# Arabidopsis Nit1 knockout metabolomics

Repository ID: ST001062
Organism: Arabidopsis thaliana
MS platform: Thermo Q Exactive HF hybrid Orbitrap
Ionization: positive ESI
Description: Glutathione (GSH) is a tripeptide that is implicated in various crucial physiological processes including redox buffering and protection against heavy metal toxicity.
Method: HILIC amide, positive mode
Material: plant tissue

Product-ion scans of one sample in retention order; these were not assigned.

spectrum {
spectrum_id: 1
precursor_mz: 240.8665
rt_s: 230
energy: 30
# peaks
139.9149  1000,
223.1329  12
}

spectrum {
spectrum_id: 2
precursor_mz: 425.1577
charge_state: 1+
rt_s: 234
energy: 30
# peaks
82.0207  11,
86.0966  17,
184.0731  138,
425.1577  1000
}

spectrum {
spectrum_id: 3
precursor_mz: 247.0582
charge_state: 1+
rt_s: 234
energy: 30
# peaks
126.9944  849,
188.0709  821,
215.0714  730,
247.0558  1000
}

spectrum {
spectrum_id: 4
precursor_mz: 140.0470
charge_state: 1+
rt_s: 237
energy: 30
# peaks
81.0449  11,
97.0285  100,
112.0476  25,
125.0235  890,
140.0469  1000
}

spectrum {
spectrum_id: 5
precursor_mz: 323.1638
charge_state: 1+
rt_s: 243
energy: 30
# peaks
83.0494  12,
84.0809  1000,
101.0596  10,
164.0741  676,
323.1636  552
}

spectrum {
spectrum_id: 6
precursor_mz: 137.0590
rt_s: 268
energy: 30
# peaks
95.0436  446,
120.0394  1000
}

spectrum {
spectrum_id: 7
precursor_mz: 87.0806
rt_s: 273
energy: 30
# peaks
58.9955  102,
69.0700  1000,
70.0652  132,
87.0808  349
}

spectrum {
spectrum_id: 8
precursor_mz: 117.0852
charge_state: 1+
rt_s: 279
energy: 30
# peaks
71.0492  9,
75.0634  12,
89.0902  84,
107.1007  14,
117.0852  1000
}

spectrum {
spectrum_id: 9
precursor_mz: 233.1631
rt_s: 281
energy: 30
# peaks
117.0851  1000,
130.0324  19,
169.0613  11
}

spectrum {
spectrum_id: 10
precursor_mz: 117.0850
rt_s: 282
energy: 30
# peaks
75.0632  8,
89.0902  105,
107.1007  8,
117.0852  1000
}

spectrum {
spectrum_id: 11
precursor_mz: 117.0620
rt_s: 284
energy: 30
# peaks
75.0634  79,
89.0902  1000,
107.1006  77
}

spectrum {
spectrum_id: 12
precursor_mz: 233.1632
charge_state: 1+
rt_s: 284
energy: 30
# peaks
117.0852  1000
}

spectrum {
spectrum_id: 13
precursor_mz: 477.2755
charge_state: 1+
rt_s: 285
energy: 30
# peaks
100.1123  24,
117.0852  1000,
199.1445  64
}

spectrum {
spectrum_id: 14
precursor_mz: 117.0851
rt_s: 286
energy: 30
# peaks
72.9118  6,
75.0632  9,
89.0901  104,
101.0522  7,
117.0852  1000
}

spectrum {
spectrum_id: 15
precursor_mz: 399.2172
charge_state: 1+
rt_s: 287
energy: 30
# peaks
117.0852  1000,
147.0474  29,
150.0555  12,
216.7557  10
}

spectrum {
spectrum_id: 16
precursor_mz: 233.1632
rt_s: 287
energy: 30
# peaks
117.0852  1000,
142.9967  10,
160.0232  22
}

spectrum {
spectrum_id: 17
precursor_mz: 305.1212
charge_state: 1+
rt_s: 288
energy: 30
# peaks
143.0681  10,
305.1211  1000
}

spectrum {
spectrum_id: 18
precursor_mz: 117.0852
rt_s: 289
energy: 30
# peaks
89.0903  90,
91.9591  7,
107.1011  9,
117.0852  1000
}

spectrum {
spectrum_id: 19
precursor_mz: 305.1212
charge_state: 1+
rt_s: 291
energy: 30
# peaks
143.0681  16,
305.1212  1000
}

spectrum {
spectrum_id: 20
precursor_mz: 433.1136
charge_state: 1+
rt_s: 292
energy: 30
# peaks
287.0553  1000
}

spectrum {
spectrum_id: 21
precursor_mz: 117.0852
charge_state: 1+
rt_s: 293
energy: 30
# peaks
59.0495  7,
75.0636  7,
89.0903  93,
107.1006  8,
117.0852  1000
}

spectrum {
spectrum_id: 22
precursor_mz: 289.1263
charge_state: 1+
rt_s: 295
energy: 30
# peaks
70.0652  10,
127.0393  15,
257.1071  8,
258.1146  7,
289.1261  1000
}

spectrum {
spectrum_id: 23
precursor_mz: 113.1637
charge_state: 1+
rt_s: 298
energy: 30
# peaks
70.0653  929,
96.0444  1000
}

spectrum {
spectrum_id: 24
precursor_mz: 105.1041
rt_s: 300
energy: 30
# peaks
58.0656  56,
59.0689  74,
60.0811  710,
61.0844  1000
}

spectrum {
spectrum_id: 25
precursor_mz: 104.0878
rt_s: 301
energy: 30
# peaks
58.0655  85,
59.0734  28,
60.0811  1000
}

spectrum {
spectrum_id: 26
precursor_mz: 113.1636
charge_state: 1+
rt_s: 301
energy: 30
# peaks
66.1156  16,
69.1375  248,
113.1636  1000
}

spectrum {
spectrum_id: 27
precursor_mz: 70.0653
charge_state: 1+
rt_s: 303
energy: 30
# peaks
68.0496  16,
70.0653  1000
}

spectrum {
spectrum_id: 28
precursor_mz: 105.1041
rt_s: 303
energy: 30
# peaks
58.0655  54,
59.0689  87,
60.0811  718,
61.0844  1000
}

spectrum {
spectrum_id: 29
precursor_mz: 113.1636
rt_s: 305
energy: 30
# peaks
50.9640  48,
70.0652  607,
71.0686  1000
}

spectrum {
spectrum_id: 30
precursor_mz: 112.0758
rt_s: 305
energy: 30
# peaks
70.0653  1000
}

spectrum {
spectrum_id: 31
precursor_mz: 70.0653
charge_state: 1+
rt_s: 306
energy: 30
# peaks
68.0497  18,
70.0653  1000
}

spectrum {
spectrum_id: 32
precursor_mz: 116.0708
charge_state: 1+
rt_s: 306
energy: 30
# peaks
70.0653  1000,
116.0708  263
}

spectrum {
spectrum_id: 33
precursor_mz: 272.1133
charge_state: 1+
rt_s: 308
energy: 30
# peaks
110.0602  1000,
272.1142  20
}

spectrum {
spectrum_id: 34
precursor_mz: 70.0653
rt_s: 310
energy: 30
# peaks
68.0497  17,
70.0653  1000
}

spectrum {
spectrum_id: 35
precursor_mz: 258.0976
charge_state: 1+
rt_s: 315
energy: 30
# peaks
96.0445  1000
}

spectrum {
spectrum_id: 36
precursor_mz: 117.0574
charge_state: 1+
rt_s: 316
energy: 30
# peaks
59.0495  24,
66.0466  20,
89.0386  11,
90.0465  70,
117.0574  1000
}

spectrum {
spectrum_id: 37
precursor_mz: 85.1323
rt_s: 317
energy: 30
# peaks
57.0338  1000
}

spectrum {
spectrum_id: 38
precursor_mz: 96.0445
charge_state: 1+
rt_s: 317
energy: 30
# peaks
68.0497  40,
96.0445  1000
}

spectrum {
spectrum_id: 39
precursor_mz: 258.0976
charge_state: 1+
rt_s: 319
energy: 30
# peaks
96.0445  1000
}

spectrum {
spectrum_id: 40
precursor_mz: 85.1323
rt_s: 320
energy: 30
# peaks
66.1156  518,
68.1297  1000,
85.1323  451
}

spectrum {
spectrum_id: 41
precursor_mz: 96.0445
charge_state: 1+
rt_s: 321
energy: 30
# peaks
68.0497  37,
96.0445  1000
}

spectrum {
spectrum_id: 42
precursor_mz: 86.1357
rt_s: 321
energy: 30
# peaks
57.0449  559,
58.0655  902,
68.0495  648,
69.0337  1000,
69.0701  600
}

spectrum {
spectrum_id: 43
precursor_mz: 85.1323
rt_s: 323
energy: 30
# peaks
66.1156  501,
68.1296  1000,
85.1323  443
}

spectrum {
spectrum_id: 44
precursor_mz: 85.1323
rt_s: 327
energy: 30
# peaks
57.0338  1000
}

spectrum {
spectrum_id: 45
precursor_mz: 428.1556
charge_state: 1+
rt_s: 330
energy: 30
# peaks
70.0652  25,
88.0757  1000,
179.1101  63
}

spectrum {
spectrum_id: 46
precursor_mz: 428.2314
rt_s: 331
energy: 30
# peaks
70.0653  23,
88.0758  1000,
179.1102  44
}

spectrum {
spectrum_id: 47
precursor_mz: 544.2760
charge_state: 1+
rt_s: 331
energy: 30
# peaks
70.0653  28,
88.0758  1000,
191.1432  17,
209.1536  11
}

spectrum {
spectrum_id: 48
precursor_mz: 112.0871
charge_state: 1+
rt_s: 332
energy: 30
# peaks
70.0653  1000,
112.0867  21
}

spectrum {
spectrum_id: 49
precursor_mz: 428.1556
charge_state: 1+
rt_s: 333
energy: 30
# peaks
70.0653  26,
88.0758  1000,
179.1102  48
}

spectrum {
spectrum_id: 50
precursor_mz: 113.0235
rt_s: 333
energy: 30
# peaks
67.0181  15,
70.0652  26,
71.0686  48,
95.0128  12,
113.0234  1000
}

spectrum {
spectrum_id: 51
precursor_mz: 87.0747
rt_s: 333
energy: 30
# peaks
68.0498  18,
70.0653  1000
}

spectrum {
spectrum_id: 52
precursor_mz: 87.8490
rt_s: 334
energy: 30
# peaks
68.0497  25,
70.0653  1000
}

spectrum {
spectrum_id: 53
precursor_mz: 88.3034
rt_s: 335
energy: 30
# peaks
68.0497  21,
70.0653  1000
}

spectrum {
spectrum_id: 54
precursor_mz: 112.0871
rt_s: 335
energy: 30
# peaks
70.0653  1000,
112.0872  21
}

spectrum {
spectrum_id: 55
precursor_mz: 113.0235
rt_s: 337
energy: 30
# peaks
67.0182  10,
70.0653  19,
71.0686  30,
95.0131  13,
95.0606  8,
113.0234  1000
}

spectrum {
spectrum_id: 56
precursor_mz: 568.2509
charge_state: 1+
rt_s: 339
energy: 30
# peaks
112.0507  1000,
184.0740  11
}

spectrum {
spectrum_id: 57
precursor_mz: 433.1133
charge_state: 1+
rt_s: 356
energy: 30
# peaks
287.0553  1000
}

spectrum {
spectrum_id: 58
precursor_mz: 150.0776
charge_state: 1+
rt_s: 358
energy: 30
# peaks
150.0551  7,
150.0775  1000,
150.0997  6,
150.1059  7
}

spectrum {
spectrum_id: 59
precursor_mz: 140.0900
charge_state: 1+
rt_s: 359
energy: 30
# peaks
70.0653  5,
96.0444  6,
97.0841  68,
113.0790  23,
140.0899  1000
}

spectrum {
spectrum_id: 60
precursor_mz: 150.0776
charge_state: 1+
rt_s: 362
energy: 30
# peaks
68.0496  9,
150.0776  1000
}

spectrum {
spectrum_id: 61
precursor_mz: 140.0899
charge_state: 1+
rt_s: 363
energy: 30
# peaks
95.0687  7,
97.0841  66,
113.0789  18,
140.0899  1000
}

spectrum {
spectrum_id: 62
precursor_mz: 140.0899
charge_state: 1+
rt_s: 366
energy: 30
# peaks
97.0841  75,
113.0789  20,
140.0899  1000
}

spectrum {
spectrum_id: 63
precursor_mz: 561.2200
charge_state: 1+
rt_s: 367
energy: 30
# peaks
59.0606  10,
60.0559  1000
}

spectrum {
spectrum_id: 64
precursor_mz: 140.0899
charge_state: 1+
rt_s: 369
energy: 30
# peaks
97.0842  70,
113.0790  23,
140.0899  1000
}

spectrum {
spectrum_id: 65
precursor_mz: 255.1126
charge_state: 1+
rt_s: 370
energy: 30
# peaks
60.0559  1000,
124.0394  24,
255.1125  12
}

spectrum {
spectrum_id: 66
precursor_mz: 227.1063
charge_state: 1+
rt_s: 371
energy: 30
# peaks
196.0641  1000
}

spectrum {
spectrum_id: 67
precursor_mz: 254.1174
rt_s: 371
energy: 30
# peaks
59.0607  1000,
254.1172  13
}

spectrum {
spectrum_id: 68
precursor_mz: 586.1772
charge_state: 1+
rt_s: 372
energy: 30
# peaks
196.0641  1000,
391.1207  72
}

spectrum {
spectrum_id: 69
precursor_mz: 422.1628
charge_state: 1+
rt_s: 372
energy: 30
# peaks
196.0641  1000,
196.0854  12,
217.9569  30,
227.1058  96
}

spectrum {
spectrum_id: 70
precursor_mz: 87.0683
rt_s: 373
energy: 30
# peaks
52.8642  901,
70.0654  1000,
70.6380  896,
71.5455  843,
82.7887  873
}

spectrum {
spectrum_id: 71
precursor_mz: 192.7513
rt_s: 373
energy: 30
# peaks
76.9831  250,
161.0603  1000
}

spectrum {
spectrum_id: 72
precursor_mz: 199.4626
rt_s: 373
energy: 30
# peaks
71.0687  99,
100.0759  276,
101.0792  1000,
115.0950  475,
154.0328  83,
155.0369  143
}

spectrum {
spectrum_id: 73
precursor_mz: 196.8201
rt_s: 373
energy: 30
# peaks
100.0758  412,
101.0792  1000,
115.0950  555,
153.0413  158
}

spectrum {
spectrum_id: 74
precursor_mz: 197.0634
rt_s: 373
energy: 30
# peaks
100.0758  19,
101.0792  50,
108.0113  5,
115.0950  24,
153.0412  9,
197.0667  1000
}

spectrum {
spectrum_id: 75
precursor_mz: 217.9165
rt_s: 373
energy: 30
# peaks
114.0913  629,
213.9062  1000,
215.8759  139
}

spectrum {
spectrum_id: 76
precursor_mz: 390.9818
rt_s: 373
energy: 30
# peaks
196.0640  1000
}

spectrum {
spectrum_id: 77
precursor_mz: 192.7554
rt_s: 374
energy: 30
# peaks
83.9791  853,
161.0594  1000,
170.8237  935
}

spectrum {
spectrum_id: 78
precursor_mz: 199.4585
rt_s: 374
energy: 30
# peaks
71.0683  87,
100.0759  300,
101.0792  1000,
110.0068  77,
115.0950  492,
154.0327  75,
155.0363  161
}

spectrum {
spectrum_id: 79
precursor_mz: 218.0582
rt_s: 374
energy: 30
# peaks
114.0915  1000
}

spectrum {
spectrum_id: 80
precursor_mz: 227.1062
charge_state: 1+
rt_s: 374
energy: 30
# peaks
196.0640  1000
}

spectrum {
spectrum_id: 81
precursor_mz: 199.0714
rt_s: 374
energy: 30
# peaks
71.0688  89,
100.0758  238,
101.0792  1000,
110.0075  93,
115.0950  484,
155.0369  163
}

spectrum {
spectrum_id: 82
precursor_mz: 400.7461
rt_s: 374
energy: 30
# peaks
50.2493  1000,
65.8697  737,
150.1925  914,
267.9895  890
}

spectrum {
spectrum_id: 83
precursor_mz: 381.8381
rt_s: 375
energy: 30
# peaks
51.6701  191,
80.4711  221,
80.6185  203,
101.4882  214,
189.6740  273,
216.7377  1000,
220.1187  329,
223.7276  226,
269.0019  233,
293.3294  243
}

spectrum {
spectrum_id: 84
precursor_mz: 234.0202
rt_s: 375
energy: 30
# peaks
217.3894  16,
234.0200  1000
}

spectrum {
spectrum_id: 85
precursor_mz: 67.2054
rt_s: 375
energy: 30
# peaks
52.4201  1000
}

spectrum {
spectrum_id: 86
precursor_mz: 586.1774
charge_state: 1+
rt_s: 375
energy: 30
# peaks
196.0641  1000,
391.1205  58
}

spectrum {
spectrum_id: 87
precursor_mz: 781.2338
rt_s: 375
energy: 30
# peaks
196.0640  1000,
391.1206  183
}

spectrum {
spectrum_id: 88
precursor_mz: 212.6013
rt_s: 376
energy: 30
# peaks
51.9516  63,
76.0682  59,
92.0404  62,
140.1681  66,
196.0638  1000
}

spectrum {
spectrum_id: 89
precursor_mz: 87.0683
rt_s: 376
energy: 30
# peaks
54.6210  942,
60.2213  852,
62.8553  1000,
62.8588  958,
85.5445  815
}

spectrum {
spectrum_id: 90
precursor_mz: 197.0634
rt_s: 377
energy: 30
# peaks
100.0758  21,
101.0792  48,
115.0949  24,
153.0413  10,
197.0668  1000
}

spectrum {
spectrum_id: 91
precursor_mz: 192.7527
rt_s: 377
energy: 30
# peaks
133.0647  543,
161.0595  1000
}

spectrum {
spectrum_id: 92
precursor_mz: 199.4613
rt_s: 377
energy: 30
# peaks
71.0688  105,
100.0759  350,
101.0792  1000,
110.0067  91,
115.0949  523,
155.0364  119
}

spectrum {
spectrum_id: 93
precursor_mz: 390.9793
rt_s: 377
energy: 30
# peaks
196.0640  1000
}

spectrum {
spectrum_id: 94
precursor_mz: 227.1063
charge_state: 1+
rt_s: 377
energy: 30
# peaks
196.0641  1000
}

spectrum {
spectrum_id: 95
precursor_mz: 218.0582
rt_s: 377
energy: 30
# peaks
114.0909  1000,
216.1733  689
}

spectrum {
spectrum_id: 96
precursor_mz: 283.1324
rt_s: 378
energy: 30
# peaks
70.0653  14,
88.0758  1000,
196.0641  451,
213.8235  16,
283.1331  38
}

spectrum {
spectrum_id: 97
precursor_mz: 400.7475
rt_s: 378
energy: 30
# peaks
54.3875  437,
100.6568  398,
161.2999  495,
216.5494  823,
216.5732  1000
}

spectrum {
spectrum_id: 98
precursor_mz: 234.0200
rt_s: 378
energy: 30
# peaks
212.8892  33,
234.0200  1000
}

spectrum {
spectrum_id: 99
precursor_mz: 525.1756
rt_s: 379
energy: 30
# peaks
150.0551  797,
168.0657  1000,
312.1074  13,
330.1186  77
}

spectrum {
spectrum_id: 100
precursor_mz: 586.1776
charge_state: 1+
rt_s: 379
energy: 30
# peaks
196.0640  1000,
213.5630  15,
391.1205  72
}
